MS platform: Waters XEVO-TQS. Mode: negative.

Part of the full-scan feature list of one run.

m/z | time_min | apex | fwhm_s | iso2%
254.606 | 0.70 | 2.8e6 | 24 | -
375.149 | 0.70 | 2.6e6 | 16 | -
338.725 | 0.75 | 3.8e6 | 26 | -
285.911 | 0.75 | 3.0e6 | 26 | -
235.720 | 0.75 | 2.4e6 | 16 | -
298.842 | 0.79 | 3.7e6 | 13 | -
200.573 | 0.79 | 3.2e6 | 100 | -
212.865 | 0.79 | 3.1e6 | 50 | -
212.993 | 0.79 | 2.5e6 | 34 | -
240.650 | 0.84 | 3.5e6 | 34 | -
310.685 | 0.84 | 3.5e6 | 16 | -
158.447 | 0.84 | 3.4e6 | 18 | -
227.078 | 0.88 | 3.6e6 | 21 | -
168.947 | 1.05 | 4.2e6 | 55 | -
146.923 | 1.05 | 3.3e6 | 58 | -
242.186 | 1.05 | 2.1e6 | 11 | -
197.052 | 1.10 | 4.2e6 | 47 | -
200.701 | 1.10 | 3.7e6 | 61 | -
173.044 | 1.10 | 3.3e6 | 11 | -
135.463 | 1.10 | 3.0e6 | 47 | -
172.724 | 1.10 | 2.7e6 | 13 | -
172.788 | 1.10 | 2.3e6 | 21 | -
118.753 | 1.14 | 3.3e6 | 18 | -
168.691 | 1.14 | 3.3e6 | 63 | -
237.385 | 1.14 | 3.1e6 | 40 | -
238.025 | 1.14 | 2.8e6 | 34 | -
196.924 | 1.14 | 2.6e6 | 16 | -
289.816 | 1.14 | 2.6e6 | 13 | -
225.029 | 1.14 | 2.2e6 | 13 | -
202.238 | 1.14 | 1.8e6 | 21 | -
311.262 | 1.19 | 4.2e6 | 37 | -
325.345 | 1.19 | 4.0e6 | 32 | -
156.911 | 1.19 | 3.9e6 | 45 | -
175.221 | 1.19 | 3.9e6 | 61 | -
291.736 | 1.19 | 3.7e6 | 16 | -
268.946 | 1.19 | 3.6e6 | 37 | -
178.678 | 1.19 | 3.6e6 | 45 | -
339.237 | 1.19 | 3.5e6 | 11 | -
233.288 | 1.19 | 3.2e6 | 18 | -
267.922 | 1.19 | 3.1e6 | 45 | -
268.818 | 1.19 | 3.0e6 | 45 | -
237.833 | 1.19 | 3.0e6 | 50 | -
338.917 | 1.19 | 2.7e6 | 32 | -
171.124 | 1.19 | 2.4e6 | 26 | -
157.231 | 1.19 | 2.3e6 | 13 | -
310.749 | 1.23 | 4.2e6 | 21 | -
263.825 | 1.23 | 4.1e6 | 29 | -
232.391 | 1.23 | 4.1e6 | 16 | -
263.568 | 1.23 | 4.1e6 | 21 | -
311.198 | 1.23 | 4.0e6 | 37 | -
311.326 | 1.23 | 3.9e6 | 24 | -
287.319 | 1.23 | 3.9e6 | 26 | -
291.928 | 1.23 | 3.7e6 | 11 | -
325.153 | 1.23 | 3.7e6 | 40 | -
263.761 | 1.23 | 3.7e6 | 18 | -
232.519 | 1.23 | 3.7e6 | 24 | -
338.981 | 1.23 | 3.7e6 | 34 | -
159.280 | 1.23 | 3.6e6 | 13 | -
339.173 | 1.23 | 3.5e6 | 18 | -
299.098 | 1.23 | 3.3e6 | 21 | -
269.010 | 1.23 | 3.0e6 | 16 | -
339.365 | 1.23 | 3.0e6 | 42 | -
298.906 | 1.23 | 2.9e6 | 18 | -
339.301 | 1.23 | 2.9e6 | 18 | -
291.672 | 1.23 | 2.8e6 | 13 | -
178.550 | 1.23 | 2.8e6 | 32 | -
185.721 | 1.23 | 2.8e6 | 16 | -
289.880 | 1.23 | 2.7e6 | 18 | -
248.908 | 1.23 | 2.7e6 | 16 | -
249.036 | 1.23 | 2.5e6 | 16 | -
140.841 | 1.23 | 2.4e6 | 24 | -
202.046 | 1.23 | 2.3e6 | 26 | -
151.149 | 1.23 | 2.2e6 | 21 | -
150.765 | 1.23 | 2.0e6 | 24 | -
311.390 | 1.27 | 4.0e6 | 34 | -
310.877 | 1.27 | 3.9e6 | 29 | -
311.454 | 1.27 | 3.7e6 | 16 | -
201.278 | 1.27 | 3.7e6 | 18 | -
264.017 | 1.27 | 3.4e6 | 29 | -
158.447 | 1.27 | 3.3e6 | 18 | -
263.953 | 1.27 | 2.9e6 | 24 | -
220.996 | 1.27 | 2.8e6 | 53 | -
289.560 | 1.27 | 2.8e6 | 13 | -
264.977 | 1.27 | 2.8e6 | 29 | -
263.504 | 1.27 | 2.8e6 | 21 | -
196.796 | 1.27 | 2.2e6 | 26 | -
324.961 | 1.32 | 4.1e6 | 47 | -
239.177 | 1.32 | 4.0e6 | 26 | -
218.243 | 1.32 | 3.7e6 | 63 | -
231.751 | 1.32 | 3.6e6 | 53 | -
231.431 | 1.32 | 3.6e6 | 18 | -
238.985 | 1.32 | 3.3e6 | 53 | -
241.290 | 1.32 | 3.1e6 | 34 | -
201.342 | 1.32 | 3.0e6 | 16 | -
338.789 | 1.32 | 2.9e6 | 21 | -
238.665 | 1.32 | 2.8e6 | 26 | -
248.844 | 1.32 | 2.8e6 | 58 | -
210.753 | 1.32 | 2.5e6 | 47 | -
338.853 | 1.32 | 2.5e6 | 24 | -
274.708 | 1.32 | 2.4e6 | 21 | -
